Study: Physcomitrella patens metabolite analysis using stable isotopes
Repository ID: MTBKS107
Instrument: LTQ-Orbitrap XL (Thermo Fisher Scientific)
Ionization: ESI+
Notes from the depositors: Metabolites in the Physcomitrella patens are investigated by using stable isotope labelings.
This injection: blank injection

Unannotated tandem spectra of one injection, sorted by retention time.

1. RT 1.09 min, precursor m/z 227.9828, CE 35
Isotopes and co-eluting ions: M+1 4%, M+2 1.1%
pico 186.9496 intens. 100; pico 210.1629 intens. 1

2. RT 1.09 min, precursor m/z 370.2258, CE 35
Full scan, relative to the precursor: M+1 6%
pico 233.2234 intens. 4; pico 254.9813 intens. 4; pico 265.1257 intens. 5; pico 281.9683 intens. 9; pico 283.3450 intens. 5; pico 311.2704 intens. 36
pico 314.0572 intens. 3; pico 324.0270 intens. 15; pico 324.9031 intens. 31; pico 326.0512 intens. 10; pico 327.1119 intens. 7; pico 328.0633 intens. 12
pico 328.9959 intens. 100; pico 329.9320 intens. 6; pico 331.9102 intens. 5; pico 344.8934 intens. 3; pico 347.3835 intens. 8; pico 351.7947 intens. 32
pico 353.0489 intens. 7; pico 353.9283 intens. 8; pico 355.0638 intens. 15; pico 364.3130 intens. 4

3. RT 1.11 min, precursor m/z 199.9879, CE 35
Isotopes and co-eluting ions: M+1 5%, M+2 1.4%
pico 74.0848 intens. 1; pico 155.0087 intens. 5; pico 158.1782 intens. 19; pico 159.0124 intens. 100; pico 159.9945 intens. 8; pico 176.9594 intens. 2

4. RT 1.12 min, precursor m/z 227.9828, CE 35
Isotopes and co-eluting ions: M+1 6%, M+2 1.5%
pico 186.9337 intens. 100

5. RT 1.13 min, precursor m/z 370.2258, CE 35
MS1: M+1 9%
pico 268.1344 intens. 5; pico 272.2119 intens. 5; pico 297.9708 intens. 10; pico 309.6830 intens. 7; pico 310.3624 intens. 15; pico 311.2533 intens. 24
pico 312.2958 intens. 7; pico 314.0329 intens. 7; pico 323.9185 intens. 19; pico 324.9756 intens. 37; pico 326.8994 intens. 6; pico 329.0266 intens. 100
pico 339.7429 intens. 6; pico 346.0898 intens. 11; pico 346.8121 intens. 14; pico 348.7152 intens. 10; pico 349.9124 intens. 7; pico 351.9196 intens. 35
pico 353.1862 intens. 11; pico 354.0175 intens. 7; pico 354.8574 intens. 8; pico 361.0591 intens. 11

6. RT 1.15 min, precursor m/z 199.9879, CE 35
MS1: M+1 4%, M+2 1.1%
pico 155.1003 intens. 5; pico 158.1716 intens. 20; pico 158.9871 intens. 100; pico 160.0671 intens. 10; pico 176.9013 intens. 2; pico 183.1115 intens. 1

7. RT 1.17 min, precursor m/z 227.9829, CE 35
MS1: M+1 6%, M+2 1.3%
pico 187.0002 intens. 100

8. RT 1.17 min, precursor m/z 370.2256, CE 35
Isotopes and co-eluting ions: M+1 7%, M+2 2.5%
pico 279.8379 intens. 20; pico 283.0542 intens. 10; pico 290.1802 intens. 8; pico 296.1811 intens. 7; pico 297.9905 intens. 6; pico 306.7956 intens. 15
pico 310.3463 intens. 7; pico 311.2567 intens. 68; pico 324.0879 intens. 39; pico 325.0749 intens. 23; pico 325.8836 intens. 10; pico 327.1245 intens. 29
pico 329.1281 intens. 100; pico 335.0865 intens. 10; pico 341.8910 intens. 18; pico 343.0467 intens. 14; pico 346.7724 intens. 18; pico 351.7868 intens. 33
pico 352.4249 intens. 13; pico 353.0811 intens. 30; pico 354.4157 intens. 14; pico 355.1042 intens. 35

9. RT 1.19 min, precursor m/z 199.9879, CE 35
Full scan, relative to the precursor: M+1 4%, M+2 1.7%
pico 155.1470 intens. 5; pico 158.1652 intens. 18; pico 159.0584 intens. 100; pico 159.9834 intens. 7; pico 176.9184 intens. 3; pico 183.0698 intens. 1
pico 185.8186 intens. 1

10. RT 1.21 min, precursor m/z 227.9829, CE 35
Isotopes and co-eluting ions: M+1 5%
pico 187.0274 intens. 100

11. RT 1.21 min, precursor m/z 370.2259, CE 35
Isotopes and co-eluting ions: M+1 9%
pico 177.0884 intens. 7; pico 279.8809 intens. 4; pico 283.1960 intens. 10; pico 286.8550 intens. 5; pico 297.9312 intens. 6; pico 308.2147 intens. 4
pico 308.8798 intens. 6; pico 311.3613 intens. 30; pico 312.1749 intens. 6; pico 324.2404 intens. 12; pico 325.0489 intens. 24; pico 325.9181 intens. 5
pico 329.0226 intens. 100; pico 338.9001 intens. 7; pico 343.2369 intens. 5; pico 346.6585 intens. 14; pico 349.4308 intens. 7; pico 351.1983 intens. 8
pico 352.1259 intens. 31; pico 352.8422 intens. 10; pico 354.7743 intens. 17; pico 357.9516 intens. 9

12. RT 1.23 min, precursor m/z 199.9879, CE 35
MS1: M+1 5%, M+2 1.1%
pico 155.0009 intens. 4; pico 158.1483 intens. 18; pico 159.0095 intens. 100; pico 159.9892 intens. 6; pico 176.8060 intens. 2

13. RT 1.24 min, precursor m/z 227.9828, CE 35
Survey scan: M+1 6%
pico 186.9162 intens. 100

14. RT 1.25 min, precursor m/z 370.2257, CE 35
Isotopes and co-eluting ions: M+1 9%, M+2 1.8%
pico 194.1630 intens. 4; pico 238.9591 intens. 3; pico 279.9822 intens. 12; pico 289.8916 intens. 4; pico 296.6860 intens. 4; pico 307.1590 intens. 7
pico 310.0668 intens. 8; pico 311.2238 intens. 34; pico 323.9895 intens. 12; pico 325.0044 intens. 21; pico 326.0020 intens. 7; pico 328.9053 intens. 100
pico 329.6897 intens. 10; pico 334.9806 intens. 5; pico 342.8372 intens. 4; pico 346.9520 intens. 31; pico 351.1983 intens. 6; pico 351.9467 intens. 21
pico 353.1088 intens. 8; pico 354.7608 intens. 5; pico 355.8770 intens. 7; pico 364.7234 intens. 3

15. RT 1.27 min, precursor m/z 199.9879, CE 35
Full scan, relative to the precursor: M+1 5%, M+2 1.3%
pico 155.0961 intens. 4; pico 158.2085 intens. 18; pico 159.0118 intens. 100; pico 159.9548 intens. 7; pico 177.0122 intens. 2

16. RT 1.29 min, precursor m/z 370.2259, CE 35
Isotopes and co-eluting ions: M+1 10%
pico 240.2624 intens. 5; pico 279.9526 intens. 8; pico 306.0490 intens. 5; pico 307.0923 intens. 6; pico 310.3585 intens. 15; pico 311.3013 intens. 37
pico 312.2438 intens. 5; pico 323.9633 intens. 26; pico 325.1125 intens. 51; pico 327.0793 intens. 10; pico 328.0976 intens. 30; pico 328.9911 intens. 100
pico 329.8609 intens. 9; pico 335.0356 intens. 5; pico 342.1878 intens. 10; pico 346.9372 intens. 20; pico 351.7242 intens. 13; pico 352.6949 intens. 6
pico 353.3045 intens. 9; pico 355.0204 intens. 22; pico 358.1327 intens. 7; pico 358.9215 intens. 10

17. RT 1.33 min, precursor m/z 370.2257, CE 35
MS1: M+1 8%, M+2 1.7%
pico 239.0880 intens. 9; pico 239.9444 intens. 7; pico 254.0378 intens. 9; pico 281.3537 intens. 7; pico 297.8076 intens. 9; pico 307.1679 intens. 9
pico 310.1729 intens. 16; pico 311.2042 intens. 35; pico 312.1602 intens. 14; pico 323.9133 intens. 15; pico 324.9960 intens. 41; pico 326.9546 intens. 11
pico 327.7629 intens. 13; pico 328.9974 intens. 100; pico 329.9332 intens. 9; pico 334.9622 intens. 13; pico 342.9822 intens. 20; pico 346.6797 intens. 35
pico 351.8922 intens. 33; pico 353.1031 intens. 12; pico 354.9130 intens. 8; pico 358.0624 intens. 9

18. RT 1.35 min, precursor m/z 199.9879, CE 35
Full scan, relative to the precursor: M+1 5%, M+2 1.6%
pico 155.1009 intens. 4; pico 158.0202 intens. 15; pico 158.9706 intens. 100; pico 160.0581 intens. 9; pico 176.8102 intens. 2

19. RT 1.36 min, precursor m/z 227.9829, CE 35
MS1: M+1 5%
pico 187.0054 intens. 100; pico 204.7521 intens. 1

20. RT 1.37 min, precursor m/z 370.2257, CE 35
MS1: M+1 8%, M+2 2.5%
pico 241.8521 intens. 6; pico 269.2781 intens. 4; pico 283.1813 intens. 5; pico 290.1435 intens. 6; pico 310.2751 intens. 12; pico 311.2829 intens. 44
pico 324.2245 intens. 36; pico 325.1465 intens. 17; pico 326.0249 intens. 14; pico 326.9792 intens. 9; pico 328.2129 intens. 15; pico 329.1070 intens. 100
pico 330.2164 intens. 7; pico 334.9604 intens. 4; pico 342.0035 intens. 13; pico 345.8217 intens. 6; pico 346.8540 intens. 14; pico 351.2437 intens. 6
pico 352.0087 intens. 38; pico 352.9914 intens. 27; pico 354.1188 intens. 8; pico 354.9471 intens. 9

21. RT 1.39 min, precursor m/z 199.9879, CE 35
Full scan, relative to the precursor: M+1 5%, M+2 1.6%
pico 155.0815 intens. 4; pico 158.9902 intens. 100; pico 159.9325 intens. 8; pico 176.8126 intens. 3

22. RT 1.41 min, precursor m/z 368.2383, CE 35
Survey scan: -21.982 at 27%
pico 200.0005 intens. 4; pico 202.0622 intens. 3; pico 240.0422 intens. 4; pico 267.1520 intens. 5; pico 283.0992 intens. 3; pico 297.1126 intens. 6
pico 298.0772 intens. 10; pico 307.1890 intens. 15; pico 311.1562 intens. 20; pico 313.7834 intens. 7; pico 323.9227 intens. 22; pico 324.9234 intens. 18
pico 325.6667 intens. 5; pico 327.1146 intens. 12; pico 328.8542 intens. 100; pico 329.8890 intens. 6; pico 335.1171 intens. 5; pico 346.8916 intens. 11
pico 351.9190 intens. 16; pico 353.8591 intens. 7; pico 354.8197 intens. 6; pico 364.8559 intens. 4

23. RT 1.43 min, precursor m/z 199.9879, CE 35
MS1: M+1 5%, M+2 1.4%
pico 74.1046 intens. 1; pico 155.0131 intens. 3; pico 158.0115 intens. 14; pico 158.9692 intens. 100; pico 159.9724 intens. 7; pico 176.9198 intens. 2

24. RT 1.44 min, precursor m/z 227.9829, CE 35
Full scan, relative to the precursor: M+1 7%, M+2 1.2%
pico 187.0053 intens. 100; pico 204.7199 intens. 1

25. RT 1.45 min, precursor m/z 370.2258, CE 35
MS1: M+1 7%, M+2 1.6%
pico 254.0303 intens. 8; pico 280.0178 intens. 18; pico 283.1437 intens. 12; pico 306.9543 intens. 9; pico 311.3346 intens. 45; pico 312.2779 intens. 10
pico 324.3346 intens. 14; pico 325.2336 intens. 16; pico 327.1103 intens. 9; pico 328.9382 intens. 100; pico 333.9840 intens. 8; pico 334.8945 intens. 10
pico 339.9936 intens. 12; pico 346.9043 intens. 16; pico 347.8390 intens. 8; pico 350.9896 intens. 6; pico 351.8708 intens. 30; pico 352.8993 intens. 18
pico 354.0067 intens. 5; pico 355.0012 intens. 16; pico 360.9867 intens. 8; pico 361.8408 intens. 7

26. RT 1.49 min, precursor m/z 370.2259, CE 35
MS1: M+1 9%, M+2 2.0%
pico 187.1671 intens. 7; pico 218.0719 intens. 8; pico 254.2727 intens. 9; pico 280.0022 intens. 10; pico 283.2341 intens. 17; pico 310.1448 intens. 8
pico 311.1950 intens. 33; pico 312.0486 intens. 6; pico 324.0168 intens. 47; pico 324.9965 intens. 31; pico 325.7529 intens. 7; pico 327.1328 intens. 10
pico 328.1923 intens. 19; pico 329.0002 intens. 100; pico 329.7892 intens. 12; pico 341.9525 intens. 7; pico 346.7578 intens. 25; pico 349.4039 intens. 13
pico 351.8633 intens. 46; pico 352.9985 intens. 11; pico 354.1939 intens. 7; pico 355.0207 intens. 14

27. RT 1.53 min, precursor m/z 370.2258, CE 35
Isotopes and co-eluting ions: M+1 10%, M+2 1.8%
pico 276.9134 intens. 6; pico 279.9710 intens. 8; pico 289.7928 intens. 8; pico 307.2679 intens. 11; pico 310.2675 intens. 11; pico 311.2592 intens. 45
pico 312.1896 intens. 7; pico 324.2686 intens. 36; pico 325.1739 intens. 28; pico 327.0983 intens. 16; pico 329.0408 intens. 100; pico 330.0349 intens. 13
pico 334.0140 intens. 7; pico 334.9748 intens. 17; pico 346.2104 intens. 6; pico 347.1646 intens. 18; pico 351.7031 intens. 55; pico 352.9113 intens. 34
pico 353.7980 intens. 6; pico 354.9183 intens. 11; pico 359.1414 intens. 6; pico 364.0779 intens. 8

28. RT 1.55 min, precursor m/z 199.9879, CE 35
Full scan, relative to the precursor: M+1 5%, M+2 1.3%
pico 155.0948 intens. 4; pico 159.0095 intens. 100; pico 160.0415 intens. 8; pico 176.8785 intens. 3

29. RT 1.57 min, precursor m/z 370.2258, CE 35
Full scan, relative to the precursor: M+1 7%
pico 240.0635 intens. 6; pico 280.1847 intens. 8; pico 281.1611 intens. 8; pico 297.9884 intens. 15; pico 307.0057 intens. 15; pico 309.1780 intens. 10
pico 310.0185 intens. 11; pico 311.2363 intens. 54; pico 312.2479 intens. 31; pico 324.0953 intens. 35; pico 325.0937 intens. 26; pico 325.9460 intens. 18
pico 327.2148 intens. 8; pico 328.8740 intens. 100; pico 334.9636 intens. 6; pico 339.9649 intens. 6; pico 346.1637 intens. 14; pico 346.9393 intens. 21
pico 351.9720 intens. 57; pico 353.9915 intens. 9; pico 354.8795 intens. 10; pico 355.9479 intens. 10

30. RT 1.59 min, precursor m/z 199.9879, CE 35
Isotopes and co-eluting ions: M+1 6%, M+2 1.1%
pico 74.0678 intens. 2; pico 155.0699 intens. 5; pico 158.1482 intens. 21; pico 159.0127 intens. 100; pico 159.9724 intens. 9; pico 176.7855 intens. 3
pico 185.8693 intens. 1

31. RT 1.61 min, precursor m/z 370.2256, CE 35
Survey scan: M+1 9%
pico 261.7177 intens. 6; pico 281.8294 intens. 9; pico 289.9138 intens. 7; pico 307.1349 intens. 8; pico 309.9743 intens. 15; pico 311.2844 intens. 27
pico 313.8322 intens. 7; pico 324.2245 intens. 20; pico 324.9185 intens. 22; pico 327.3061 intens. 13; pico 328.9570 intens. 100; pico 329.9446 intens. 8
pico 333.8945 intens. 7; pico 338.0310 intens. 6; pico 340.8401 intens. 13; pico 350.6722 intens. 6; pico 351.9394 intens. 49; pico 352.8586 intens. 10
pico 355.0677 intens. 29; pico 355.7986 intens. 7; pico 358.2613 intens. 10; pico 361.3470 intens. 19

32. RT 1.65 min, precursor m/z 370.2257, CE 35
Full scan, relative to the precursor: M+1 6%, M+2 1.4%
pico 202.0183 intens. 4; pico 227.0214 intens. 3; pico 241.0070 intens. 3; pico 262.0880 intens. 4; pico 279.9972 intens. 3; pico 282.9367 intens. 6
pico 306.3275 intens. 15; pico 311.3014 intens. 19; pico 312.2062 intens. 9; pico 324.0424 intens. 21; pico 324.9234 intens. 24; pico 326.9541 intens. 11
pico 328.9011 intens. 100; pico 329.9276 intens. 15; pico 335.1016 intens. 9; pico 342.0355 intens. 4; pico 346.3655 intens. 16; pico 347.1901 intens. 4
pico 349.4164 intens. 4; pico 351.8392 intens. 46; pico 353.0381 intens. 10; pico 354.9018 intens. 7

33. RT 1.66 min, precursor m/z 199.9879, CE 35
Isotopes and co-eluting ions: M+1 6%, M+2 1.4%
pico 74.1050 intens. 2; pico 155.0448 intens. 3; pico 158.1377 intens. 18; pico 159.0144 intens. 100; pico 160.0480 intens. 7; pico 176.8930 intens. 3

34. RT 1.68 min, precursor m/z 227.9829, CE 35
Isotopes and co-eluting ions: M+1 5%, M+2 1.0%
pico 186.9582 intens. 100

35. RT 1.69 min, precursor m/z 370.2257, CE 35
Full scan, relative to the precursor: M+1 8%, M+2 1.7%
pico 234.0477 intens. 6; pico 307.3708 intens. 9; pico 310.0304 intens. 11; pico 311.2452 intens. 42; pico 312.2431 intens. 10; pico 324.1346 intens. 31
pico 325.1164 intens. 24; pico 326.9677 intens. 15; pico 328.0661 intens. 16; pico 328.9560 intens. 100; pico 332.1736 intens. 6; pico 334.0162 intens. 7
pico 334.8289 intens. 17; pico 346.1254 intens. 15; pico 347.0717 intens. 15; pico 347.7068 intens. 7; pico 349.4024 intens. 15; pico 351.8593 intens. 44
pico 353.0701 intens. 8; pico 354.1561 intens. 8; pico 355.0583 intens. 15; pico 355.9999 intens. 6

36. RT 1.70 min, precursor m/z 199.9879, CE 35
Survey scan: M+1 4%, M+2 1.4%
pico 155.0395 intens. 4; pico 158.1316 intens. 19; pico 159.0343 intens. 100; pico 159.9901 intens. 7; pico 176.9107 intens. 2

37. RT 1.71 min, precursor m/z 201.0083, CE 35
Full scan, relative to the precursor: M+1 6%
pico 114.1089 intens. 3; pico 155.0165 intens. 99; pico 159.0136 intens. 18; pico 159.9273 intens. 100; pico 171.0162 intens. 2; pico 177.8242 intens. 5
pico 182.9990 intens. 17; pico 185.8842 intens. 17

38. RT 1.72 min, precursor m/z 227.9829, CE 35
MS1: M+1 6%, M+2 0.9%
pico 186.9774 intens. 100; pico 204.9328 intens. 1

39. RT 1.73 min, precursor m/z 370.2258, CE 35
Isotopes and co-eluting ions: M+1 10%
pico 170.1129 intens. 5; pico 194.1727 intens. 8; pico 239.7633 intens. 7; pico 270.0670 intens. 6; pico 282.2915 intens. 8; pico 283.1750 intens. 11
pico 294.8155 intens. 5; pico 307.9621 intens. 8; pico 311.1868 intens. 10; pico 314.0340 intens. 7; pico 324.0996 intens. 48; pico 325.0622 intens. 29
pico 327.1631 intens. 24; pico 329.0652 intens. 100; pico 330.1510 intens. 5; pico 341.6939 intens. 10; pico 346.2541 intens. 15; pico 347.1229 intens. 26
pico 351.8821 intens. 68; pico 353.0524 intens. 9; pico 354.1373 intens. 8; pico 354.9141 intens. 24

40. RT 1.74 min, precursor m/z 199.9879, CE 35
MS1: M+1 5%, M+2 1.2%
pico 74.1051 intens. 2; pico 155.1081 intens. 3; pico 158.0024 intens. 15; pico 159.0017 intens. 100; pico 159.9631 intens. 5; pico 176.9473 intens. 2

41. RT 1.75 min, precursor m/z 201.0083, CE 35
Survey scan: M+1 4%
pico 114.1253 intens. 2; pico 128.9526 intens. 1; pico 155.0148 intens. 88; pico 157.0167 intens. 1; pico 159.0343 intens. 19; pico 159.9500 intens. 100
pico 171.0240 intens. 3; pico 177.8852 intens. 5; pico 183.0420 intens. 16; pico 185.2255 intens. 1; pico 185.9415 intens. 13

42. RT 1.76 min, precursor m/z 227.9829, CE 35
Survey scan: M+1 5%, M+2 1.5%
pico 186.9415 intens. 100

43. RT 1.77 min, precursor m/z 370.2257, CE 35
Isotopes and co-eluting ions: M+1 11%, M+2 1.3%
pico 283.1562 intens. 12; pico 295.6848 intens. 7; pico 297.9280 intens. 16; pico 307.3600 intens. 8; pico 310.1342 intens. 15; pico 311.2662 intens. 22
pico 312.0381 intens. 11; pico 324.3893 intens. 23; pico 325.2191 intens. 18; pico 327.1275 intens. 15; pico 328.2705 intens. 17; pico 329.0151 intens. 100
pico 329.9851 intens. 12; pico 333.7937 intens. 11; pico 334.9029 intens. 13; pico 346.1779 intens. 7; pico 347.0312 intens. 22; pico 349.6975 intens. 19
pico 351.9010 intens. 30; pico 353.0697 intens. 16; pico 355.3226 intens. 9; pico 358.0339 intens. 8

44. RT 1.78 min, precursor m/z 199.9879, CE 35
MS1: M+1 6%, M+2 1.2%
pico 153.1330 intens. 1; pico 155.1528 intens. 5; pico 158.1923 intens. 21; pico 159.0186 intens. 100; pico 160.0223 intens. 6; pico 176.9267 intens. 2

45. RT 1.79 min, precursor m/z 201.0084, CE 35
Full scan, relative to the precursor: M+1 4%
pico 114.0747 intens. 2; pico 128.9772 intens. 1; pico 142.0413 intens. 1; pico 154.9768 intens. 100; pico 157.1435 intens. 1; pico 159.0924 intens. 22
pico 160.0067 intens. 91; pico 171.1184 intens. 2; pico 177.9579 intens. 4; pico 182.9727 intens. 20; pico 185.8241 intens. 18

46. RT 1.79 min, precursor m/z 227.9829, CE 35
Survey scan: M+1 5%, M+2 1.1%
pico 186.9886 intens. 100; pico 204.6560 intens. 1

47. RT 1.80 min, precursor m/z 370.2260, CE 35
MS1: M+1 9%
pico 176.1101 intens. 5; pico 241.1848 intens. 6; pico 256.8278 intens. 4; pico 280.0562 intens. 5; pico 307.1850 intens. 5; pico 310.1900 intens. 18
pico 311.2163 intens. 23; pico 312.1409 intens. 7; pico 322.0888 intens. 4; pico 323.8166 intens. 33; pico 325.0876 intens. 20; pico 326.0186 intens. 6
pico 327.1146 intens. 5; pico 329.1017 intens. 100; pico 340.0503 intens. 8; pico 346.7818 intens. 26; pico 349.8880 intens. 8; pico 351.7066 intens. 39
pico 352.9868 intens. 29; pico 354.8794 intens. 28; pico 357.3847 intens. 10; pico 360.9774 intens. 6

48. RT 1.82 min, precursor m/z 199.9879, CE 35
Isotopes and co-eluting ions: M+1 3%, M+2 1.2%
pico 155.0290 intens. 5; pico 158.1491 intens. 20; pico 159.0126 intens. 100; pico 159.9841 intens. 7; pico 176.8094 intens. 3; pico 183.0339 intens. 1

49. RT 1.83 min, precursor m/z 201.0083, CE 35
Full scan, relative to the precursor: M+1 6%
pico 114.0854 intens. 2; pico 155.0032 intens. 85; pico 159.0442 intens. 22; pico 160.0354 intens. 100; pico 170.9734 intens. 2; pico 177.0206 intens. 1
pico 177.9532 intens. 3; pico 182.9556 intens. 19; pico 185.7823 intens. 14

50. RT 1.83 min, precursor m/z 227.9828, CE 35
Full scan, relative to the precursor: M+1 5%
pico 187.0241 intens. 100; pico 210.0841 intens. 1

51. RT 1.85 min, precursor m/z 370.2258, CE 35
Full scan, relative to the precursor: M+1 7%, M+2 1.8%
pico 234.1297 intens. 12; pico 254.0454 intens. 8; pico 270.0796 intens. 8; pico 280.2193 intens. 6; pico 282.1036 intens. 7; pico 283.1992 intens. 6
pico 297.8406 intens. 5; pico 307.0447 intens. 7; pico 308.8676 intens. 8; pico 310.3399 intens. 8; pico 322.0779 intens. 8; pico 324.0904 intens. 40
pico 325.0428 intens. 36; pico 325.9510 intens. 9; pico 327.1834 intens. 17; pico 328.0749 intens. 8; pico 328.9989 intens. 100; pico 329.9346 intens. 6
pico 341.6581 intens. 6; pico 352.0488 intens. 43; pico 353.0322 intens. 9; pico 364.1124 intens. 5

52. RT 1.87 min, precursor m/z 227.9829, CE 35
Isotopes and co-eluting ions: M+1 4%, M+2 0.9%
pico 186.9635 intens. 100; pico 204.7221 intens. 1

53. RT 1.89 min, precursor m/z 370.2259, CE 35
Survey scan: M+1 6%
pico 166.0665 intens. 5; pico 258.0383 intens. 4; pico 279.8141 intens. 11; pico 283.2240 intens. 9; pico 307.1894 intens. 5; pico 310.1202 intens. 10
pico 311.3049 intens. 51; pico 312.0922 intens. 8; pico 323.8871 intens. 33; pico 325.0051 intens. 33; pico 327.1399 intens. 8; pico 328.2256 intens. 26
pico 329.0921 intens. 100; pico 329.9842 intens. 6; pico 333.7625 intens. 7; pico 340.6739 intens. 5; pico 345.0216 intens. 3; pico 346.7035 intens. 16
pico 351.7898 intens. 52; pico 352.8551 intens. 8; pico 354.9523 intens. 26; pico 356.2151 intens. 6

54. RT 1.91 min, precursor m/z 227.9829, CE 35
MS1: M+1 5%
pico 186.9650 intens. 100

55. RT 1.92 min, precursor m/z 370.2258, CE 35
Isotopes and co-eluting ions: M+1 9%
pico 220.9554 intens. 4; pico 261.7897 intens. 6; pico 280.0604 intens. 6; pico 306.0785 intens. 4; pico 307.1348 intens. 8; pico 308.3196 intens. 8
pico 309.1533 intens. 4; pico 311.3182 intens. 30; pico 311.9344 intens. 9; pico 323.9706 intens. 24; pico 325.2100 intens. 41; pico 326.0148 intens. 8
pico 326.9229 intens. 15; pico 329.1019 intens. 100; pico 335.0268 intens. 7; pico 346.6892 intens. 14; pico 351.8871 intens. 34; pico 353.1716 intens. 12
pico 354.8754 intens. 41; pico 356.2121 intens. 12; pico 358.1789 intens. 12; pico 361.7154 intens. 10

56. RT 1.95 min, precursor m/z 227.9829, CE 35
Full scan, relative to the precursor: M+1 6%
pico 186.9219 intens. 100

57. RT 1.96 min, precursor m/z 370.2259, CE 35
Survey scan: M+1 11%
pico 241.9470 intens. 5; pico 265.3080 intens. 4; pico 280.0664 intens. 6; pico 281.8380 intens. 4; pico 283.1262 intens. 5; pico 306.1404 intens. 4
pico 308.0656 intens. 6; pico 310.0955 intens. 22; pico 311.1165 intens. 36; pico 312.3351 intens. 6; pico 323.9847 intens. 51; pico 325.1609 intens. 25
pico 326.9484 intens. 16; pico 328.4074 intens. 16; pico 329.0437 intens. 100; pico 330.0190 intens. 6; pico 334.9623 intens. 7; pico 342.4240 intens. 5
pico 346.3496 intens. 15; pico 347.3378 intens. 10; pico 349.8692 intens. 9; pico 352.1096 intens. 38

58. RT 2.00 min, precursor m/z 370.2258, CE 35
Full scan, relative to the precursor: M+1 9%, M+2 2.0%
pico 255.2942 intens. 7; pico 263.1315 intens. 5; pico 282.3065 intens. 8; pico 283.1932 intens. 5; pico 306.7495 intens. 5; pico 309.9835 intens. 12
pico 311.3605 intens. 31; pico 312.2183 intens. 10; pico 323.9797 intens. 25; pico 325.0275 intens. 39; pico 326.1428 intens. 6; pico 327.1069 intens. 7
pico 328.9126 intens. 100; pico 329.7671 intens. 12; pico 337.2675 intens. 4; pico 349.8021 intens. 6; pico 351.8778 intens. 35; pico 352.8445 intens. 19
pico 353.9038 intens. 7; pico 354.8817 intens. 16; pico 361.0200 intens. 10; pico 364.9316 intens. 6

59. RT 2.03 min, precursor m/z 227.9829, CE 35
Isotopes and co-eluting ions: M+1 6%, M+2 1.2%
pico 186.9592 intens. 100; pico 211.0987 intens. 1

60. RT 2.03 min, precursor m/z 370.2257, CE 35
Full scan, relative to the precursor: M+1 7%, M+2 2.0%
pico 177.1066 intens. 9; pico 207.0984 intens. 8; pico 254.2451 intens. 8; pico 255.2478 intens. 9; pico 273.1155 intens. 8; pico 282.0609 intens. 10
pico 283.2790 intens. 18; pico 299.0862 intens. 9; pico 307.3166 intens. 17; pico 310.1712 intens. 16; pico 311.2838 intens. 50; pico 324.0759 intens. 23
pico 325.0587 intens. 37; pico 327.0431 intens. 12; pico 329.0918 intens. 100; pico 333.9774 intens. 11; pico 342.1337 intens. 9; pico 343.0356 intens. 11
pico 351.8778 intens. 81; pico 353.0448 intens. 35; pico 354.2749 intens. 23; pico 355.2164 intens. 19
